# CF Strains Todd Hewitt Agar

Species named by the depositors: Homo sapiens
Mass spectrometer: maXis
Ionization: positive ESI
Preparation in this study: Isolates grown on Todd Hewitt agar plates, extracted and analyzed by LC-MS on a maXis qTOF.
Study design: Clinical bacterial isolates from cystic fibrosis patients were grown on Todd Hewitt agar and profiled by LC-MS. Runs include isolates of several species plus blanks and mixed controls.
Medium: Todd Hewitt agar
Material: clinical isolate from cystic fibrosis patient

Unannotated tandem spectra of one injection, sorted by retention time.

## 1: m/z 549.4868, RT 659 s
top (above 50% of base peak): 313.180
mid (4-15%): 314.177, 263.198, 135.004

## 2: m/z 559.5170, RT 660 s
top (above 50% of base peak): 559.519
mid (4-15%): 557.435, 556.377, 516.334, 515.314, 469.317, 449.666, 434.738, 433.781, 420.279, 336.802, 315.176, 311.294, 265.212, 264.824, 221.077, 218.983, 216.926, 184.071, 176.064, 113.131, 90.986

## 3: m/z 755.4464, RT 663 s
top (above 50% of base peak): 697.487
high (15-50%): 698.494
mid (4-15%): 700.485, 699.492, 686.526, 649.414, 603.913, 553.380, 543.343, 497.304, 442.240, 441.246, 313.179, 279.246, 231.156, 231.123, 226.953, 221.059, 200.118, 158.958, 135.115, 117.089

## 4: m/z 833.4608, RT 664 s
top (above 50% of base peak): 697.484
high (15-50%): 699.479, 698.485
mid (4-15%): 831.315, 830.352, 704.244, 701.488, 700.486, 697.583, 579.332, 575.491, 554.414, 553.380, 514.205, 497.439, 399.223, 359.202, 318.843, 307.160, 132.101, 117.089, 87.044

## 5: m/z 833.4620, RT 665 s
top (above 50% of base peak): 698.487, 697.485
mid (4-15%): 764.513, 755.498, 701.493, 699.473, 671.411, 529.481, 498.310, 497.282, 475.276, 441.236, 347.069, 340.152, 291.211, 261.165, 210.117, 186.123, 168.969, 157.105, 140.116, 117.093

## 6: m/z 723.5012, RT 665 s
top (above 50% of base peak): 723.502
high (15-50%): 721.485, 686.444, 685.432, 623.376, 569.318, 567.389, 553.398, 511.247, 495.340, 495.270, 400.264, 397.275, 313.186, 293.284, 257.215, 203.127, 200.117, 166.082, 136.096, 129.054, 87.043

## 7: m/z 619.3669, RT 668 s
top (above 50% of base peak): 619.367
high (15-50%): 617.355, 616.585, 603.572, 583.532, 582.375, 410.346, 404.172, 380.281, 313.189, 279.183, 244.864, 236.895, 211.084, 134.024
mid (4-15%): 617.453, 615.562, 599.506, 370.181, 335.043, 287.232, 135.004

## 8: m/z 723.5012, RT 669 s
top (above 50% of base peak): 723.502
high (15-50%): 685.430, 467.264
mid (4-15%): 721.486, 719.490, 704.978, 686.442, 589.443, 550.326, 498.282, 468.285, 455.209, 288.186, 285.234, 258.160, 203.131, 186.126, 176.068, 148.996, 145.047, 97.106, 91.051

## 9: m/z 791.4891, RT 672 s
top (above 50% of base peak): 724.508, 723.500
high (15-50%): 724.630, 659.347, 467.249, 174.090, 135.007
mid (4-15%): 747.471, 725.134, 722.631, 662.478, 607.420, 553.356, 551.324, 519.103, 465.355, 342.014, 311.296, 292.277, 177.141, 176.058, 118.087

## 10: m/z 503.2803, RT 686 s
top (above 50% of base peak): 503.284
high (15-50%): 457.274, 380.249, 164.919, 135.000
mid (4-15%): 501.424, 469.446, 459.267, 444.328, 416.221, 388.853, 202.098, 199.179, 191.026, 190.905, 176.066, 165.161, 162.049, 156.943, 146.913, 120.991, 107.970

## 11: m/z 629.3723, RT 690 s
top (above 50% of base peak): 629.375
mid (4-15%): 627.236, 627.112, 581.046, 513.398, 481.820, 452.951, 410.181, 320.224, 317.204, 307.157, 297.322, 296.869, 293.209, 271.157, 247.015, 241.185, 199.049, 185.988, 135.117, 135.005, 131.006

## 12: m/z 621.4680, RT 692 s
top (above 50% of base peak): 619.361, 551.327, 495.263
high (15-50%): 621.466, 618.894, 608.402, 607.379, 573.365, 559.452, 552.403, 496.263, 440.211, 439.199, 307.819, 273.341
mid (4-15%): 587.484, 370.942, 356.066, 309.196, 282.077, 222.979, 158.963

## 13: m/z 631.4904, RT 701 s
top (above 50% of base peak): 631.487, 629.369
high (15-50%): 610.396, 585.526, 382.053, 330.989, 323.914, 320.218, 319.224, 319.063, 310.307, 270.969, 260.955, 257.247, 257.113, 245.071, 212.970, 175.033, 172.977, 158.966, 135.000, 89.060

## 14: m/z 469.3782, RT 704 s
top (above 50% of base peak): 469.376, 287.180, 135.003
high (15-50%): 467.517, 467.374, 422.267, 415.169, 403.230, 386.251, 379.216, 297.123, 294.972, 257.006, 249.166, 210.048, 198.965, 184.892, 182.153, 176.068, 163.000, 123.117, 93.067

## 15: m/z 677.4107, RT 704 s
top (above 50% of base peak): 677.413
high (15-50%): 675.452, 608.497, 607.471, 605.476, 484.154, 477.941, 436.067, 343.969, 299.241, 293.925, 270.975, 194.025, 176.045, 157.120, 135.002
mid (4-15%): 638.936, 611.406, 554.326, 342.062, 224.880, 187.907

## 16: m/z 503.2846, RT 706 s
top (above 50% of base peak): 503.282
high (15-50%): 457.274, 158.965
mid (4-15%): 458.287, 435.234, 411.089, 357.928, 349.976, 341.288, 334.986, 298.023, 288.069, 278.198, 256.903, 208.137, 191.071, 184.884, 175.037, 162.993, 162.058, 135.001, 132.985

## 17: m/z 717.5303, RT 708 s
top (above 50% of base peak): 587.437, 586.439, 530.372, 474.313
high (15-50%): 531.377, 523.464, 130.156
mid (4-15%): 588.441, 579.458, 574.466, 532.472, 532.375, 527.584, 475.320, 357.151, 304.980, 299.192, 272.064, 252.888, 215.146, 198.169, 194.027

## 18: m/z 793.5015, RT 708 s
top (above 50% of base peak): 725.517
high (15-50%): 793.490, 726.518, 628.351, 521.447, 385.231, 281.062, 216.943, 150.067, 87.877, 87.042
mid (4-15%): 791.552, 723.513, 691.540, 438.997, 420.866, 390.922, 270.987, 216.922, 206.151, 135.004, 133.082

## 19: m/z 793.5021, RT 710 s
top (above 50% of base peak): 726.523, 725.517
high (15-50%): 793.496, 791.525, 727.533, 726.613, 198.974, 135.004
mid (4-15%): 791.589, 727.873, 661.201, 609.412, 590.989, 563.459, 551.329, 538.877, 509.353, 368.920, 229.142, 226.952, 132.105, 86.101

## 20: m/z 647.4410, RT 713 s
top (above 50% of base peak): 608.419
high (15-50%): 609.426, 579.461
mid (4-15%): 647.437, 644.380, 628.746, 580.463, 508.416, 414.974, 315.728, 297.322, 289.169, 261.168, 216.923, 205.011, 177.070, 176.073, 163.054, 162.055, 134.999, 119.083, 84.029

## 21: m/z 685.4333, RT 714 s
top (above 50% of base peak): 685.437
high (15-50%): 683.434, 283.267
mid (4-15%): 643.345, 631.755, 586.446, 586.195, 492.284, 475.965, 468.315, 414.047, 392.992, 356.071, 298.272, 268.962, 256.910, 243.934, 242.285, 213.145, 200.955, 101.074, 99.091

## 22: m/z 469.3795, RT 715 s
top (above 50% of base peak): 336.803, 192.847, 176.067, 152.078
high (15-50%): 466.451, 411.007, 381.807, 354.235, 302.984, 287.168, 283.254, 268.183, 266.114, 259.123, 256.907, 256.264, 227.007, 224.972, 215.086, 189.075, 184.892, 180.133

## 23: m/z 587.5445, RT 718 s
top (above 50% of base peak): 587.546
high (15-50%): 530.360, 474.309
mid (4-15%): 585.527, 529.332, 526.998, 459.325, 444.867, 418.246, 387.743, 362.183, 353.325, 314.012, 247.010, 245.211, 237.754, 226.946, 210.151, 135.003, 132.104, 97.041, 87.045

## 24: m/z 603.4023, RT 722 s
top (above 50% of base peak): 603.399
high (15-50%): 601.530, 557.486, 362.309, 176.065, 136.005, 56.952
mid (4-15%): 601.350, 539.383, 533.495, 471.468, 454.217, 437.262, 427.235, 354.331, 279.089, 256.912, 227.156, 206.776, 160.031, 132.988, 132.141

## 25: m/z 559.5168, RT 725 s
top (above 50% of base peak): 559.517
high (15-50%): 556.837, 513.147, 226.950, 135.003
mid (4-15%): 557.449, 557.377, 515.323, 515.211, 500.980, 439.394, 389.003, 357.065, 324.907, 288.987, 287.930, 216.917, 197.002, 176.062, 157.120, 90.973, 85.098

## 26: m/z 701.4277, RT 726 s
top (above 50% of base peak): 701.427
high (15-50%): 698.958, 698.433, 226.951, 87.042
mid (4-15%): 698.389, 647.551, 645.376, 633.506, 514.939, 383.104, 326.786, 316.211, 293.212, 275.267, 259.125, 254.202, 246.022, 198.953, 157.120, 149.041, 135.003

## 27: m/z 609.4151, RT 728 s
top (above 50% of base peak): 609.414
mid (4-15%): 607.479, 566.391, 565.346, 479.261, 441.233, 435.846, 406.990, 370.202, 369.274, 283.287, 281.292, 278.051, 270.972, 257.216, 226.964, 202.992, 193.131, 146.121, 135.007, 99.083, 80.951

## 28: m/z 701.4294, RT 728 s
top (above 50% of base peak): 701.425
high (15-50%): 698.950, 636.501, 631.488, 321.237, 226.946
mid (4-15%): 698.548, 647.355, 531.354, 476.997, 367.154, 299.062, 297.284, 293.294, 283.260, 217.105, 176.061, 162.047, 133.091, 131.092, 107.086, 84.078

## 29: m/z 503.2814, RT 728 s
top (above 50% of base peak): 503.281
high (15-50%): 501.456, 501.337, 460.847, 458.280, 318.734, 312.989, 272.104, 256.910, 184.095, 176.064, 153.045, 135.004, 131.999
mid (4-15%): 460.301, 459.299, 357.255, 234.995, 162.052, 151.111, 120.002, 87.042

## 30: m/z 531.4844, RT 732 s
top (above 50% of base peak): 531.486
high (15-50%): 270.977, 226.949, 140.904, 135.001
mid (4-15%): 529.451, 510.201, 507.420, 414.265, 332.787, 327.013, 312.057, 265.005, 256.906, 253.236, 184.881, 177.080, 158.964, 151.064, 148.034, 132.992, 90.974
